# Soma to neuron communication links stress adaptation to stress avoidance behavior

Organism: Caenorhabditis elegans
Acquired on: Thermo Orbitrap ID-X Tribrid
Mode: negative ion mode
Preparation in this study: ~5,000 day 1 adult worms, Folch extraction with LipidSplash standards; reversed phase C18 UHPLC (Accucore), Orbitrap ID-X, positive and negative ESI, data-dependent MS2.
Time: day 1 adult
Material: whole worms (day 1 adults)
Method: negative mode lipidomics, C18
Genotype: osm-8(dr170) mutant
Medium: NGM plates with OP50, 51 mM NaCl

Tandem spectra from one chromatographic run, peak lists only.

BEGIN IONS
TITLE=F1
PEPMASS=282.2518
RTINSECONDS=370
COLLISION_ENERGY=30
50.9947 7
65.9178 7
201.0258 13
282.2520 100
END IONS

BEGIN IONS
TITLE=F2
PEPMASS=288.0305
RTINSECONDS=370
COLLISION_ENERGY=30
59.0138 100
185.9620 5
193.1211 3
203.9738 10
227.9728 14
244.0099 3
END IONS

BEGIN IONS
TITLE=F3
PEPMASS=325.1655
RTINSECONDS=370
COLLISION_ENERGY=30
107.0618 100
165.0233 83
END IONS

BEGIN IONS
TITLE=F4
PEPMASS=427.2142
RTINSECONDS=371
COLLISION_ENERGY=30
59.0138 32
75.0088 57
121.0298 19
280.2289 17
290.9344 18
398.3705 18
427.2155 100
END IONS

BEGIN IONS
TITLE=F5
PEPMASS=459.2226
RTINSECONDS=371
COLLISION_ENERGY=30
59.0138 100
61.9882 27
67.0246 20
240.2598 23
283.2658 44
459.2268 63
END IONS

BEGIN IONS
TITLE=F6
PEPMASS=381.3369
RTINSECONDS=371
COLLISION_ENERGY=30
53.9394 18
59.0138 20
170.1011 18
217.0041 44
283.2648 36
381.3417 100
END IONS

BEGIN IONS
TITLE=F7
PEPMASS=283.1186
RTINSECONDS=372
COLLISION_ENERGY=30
283.1824 1
283.1985 1
283.2643 100
283.3286 1
283.3465 1
END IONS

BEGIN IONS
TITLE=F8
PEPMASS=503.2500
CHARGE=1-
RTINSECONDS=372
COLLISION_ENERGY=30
59.0140 100
117.9806 61
245.2279 61
404.1180 58
END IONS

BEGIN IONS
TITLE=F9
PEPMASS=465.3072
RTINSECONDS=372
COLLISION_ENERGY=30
52.9028 23
59.0138 100
61.9882 70
100.9345 31
283.2654 85
284.2714 41
448.7053 29
END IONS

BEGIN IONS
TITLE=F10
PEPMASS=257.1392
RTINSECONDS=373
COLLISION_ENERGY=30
57.9877 24
59.0141 30
132.8835 25
153.0927 60
257.1415 100
END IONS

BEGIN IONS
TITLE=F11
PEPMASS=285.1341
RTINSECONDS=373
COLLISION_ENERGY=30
59.0138 100
END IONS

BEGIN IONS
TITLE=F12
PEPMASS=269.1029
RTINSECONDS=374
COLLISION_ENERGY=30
246.0406 100
END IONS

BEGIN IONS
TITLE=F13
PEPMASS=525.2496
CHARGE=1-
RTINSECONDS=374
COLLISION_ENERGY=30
59.0140 88
61.9883 100
111.9119 74
283.2659 82
END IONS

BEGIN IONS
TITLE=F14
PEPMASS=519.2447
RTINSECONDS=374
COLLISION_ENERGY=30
59.0139 100
61.9883 51
113.0606 56
256.7477 37
END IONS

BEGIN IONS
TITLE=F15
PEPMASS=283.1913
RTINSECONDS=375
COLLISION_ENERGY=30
283.1829 1
283.2642 100
283.3469 1
END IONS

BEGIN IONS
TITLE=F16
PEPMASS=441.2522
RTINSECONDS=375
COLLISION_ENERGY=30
59.0138 14
103.8540 6
106.9049 7
182.0686 8
283.2656 17
372.4459 6
441.2541 100
END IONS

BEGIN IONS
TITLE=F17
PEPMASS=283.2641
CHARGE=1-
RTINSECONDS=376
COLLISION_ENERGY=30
283.1828 1
283.2642 100
283.3284 1
283.3467 1
END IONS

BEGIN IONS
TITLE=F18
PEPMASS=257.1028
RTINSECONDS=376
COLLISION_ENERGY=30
59.0139 47
87.0090 48
107.9881 22
113.9717 24
121.9685 25
143.0709 30
153.0916 57
160.9347 23
239.0926 26
240.8716 28
257.1049 100
END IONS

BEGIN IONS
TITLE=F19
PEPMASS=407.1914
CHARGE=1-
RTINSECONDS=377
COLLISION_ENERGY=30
61.9883 98
87.0087 100
197.0225 78
407.1894 66
END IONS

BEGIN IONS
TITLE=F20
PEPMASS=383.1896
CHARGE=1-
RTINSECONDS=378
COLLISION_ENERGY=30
72.9960 12
80.0451 12
100.9345 14
116.9286 39
383.1884 100
END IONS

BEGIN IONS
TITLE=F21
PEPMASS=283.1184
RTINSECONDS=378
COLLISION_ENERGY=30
283.1829 1
283.2643 100
283.3470 1
END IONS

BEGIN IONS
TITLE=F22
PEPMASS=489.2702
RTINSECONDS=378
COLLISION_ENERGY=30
59.0140 100
61.9886 57
87.0091 86
97.0665 47
101.8579 44
258.7884 39
396.9042 43
489.2745 65
END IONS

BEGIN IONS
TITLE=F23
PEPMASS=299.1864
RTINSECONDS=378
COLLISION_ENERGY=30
59.0138 58
87.0089 51
134.1302 25
217.0032 61
299.1889 100
END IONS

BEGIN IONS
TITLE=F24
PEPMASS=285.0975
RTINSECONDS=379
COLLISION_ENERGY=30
59.0138 100
END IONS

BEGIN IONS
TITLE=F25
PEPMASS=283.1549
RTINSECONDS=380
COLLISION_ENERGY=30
283.1830 1
283.2643 100
283.3470 1
END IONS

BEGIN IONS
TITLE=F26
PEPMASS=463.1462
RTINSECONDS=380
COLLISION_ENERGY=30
50.9366 4
59.0139 12
113.0610 5
222.8812 4
283.2644 100
324.0298 4
431.1605 6
END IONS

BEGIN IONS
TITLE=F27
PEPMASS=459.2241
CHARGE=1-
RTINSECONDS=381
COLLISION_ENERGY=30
59.0139 100
62.0254 22
113.0618 38
283.2644 83
427.1561 26
END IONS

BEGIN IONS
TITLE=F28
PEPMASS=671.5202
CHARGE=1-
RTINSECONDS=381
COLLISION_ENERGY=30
154.3152 31
172.4965 31
283.2645 100
365.2707 34
END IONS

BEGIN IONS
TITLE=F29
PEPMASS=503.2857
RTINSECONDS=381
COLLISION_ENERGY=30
59.0139 100
79.9741 43
100.9342 65
175.8031 54
203.1106 45
203.2409 46
371.2626 47
372.2256 50
397.7360 44
437.8442 44
497.8875 45
END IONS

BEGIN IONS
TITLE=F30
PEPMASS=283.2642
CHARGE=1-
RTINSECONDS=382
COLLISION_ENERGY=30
283.1832 1
283.2642 100
283.3281 1
283.3469 1
END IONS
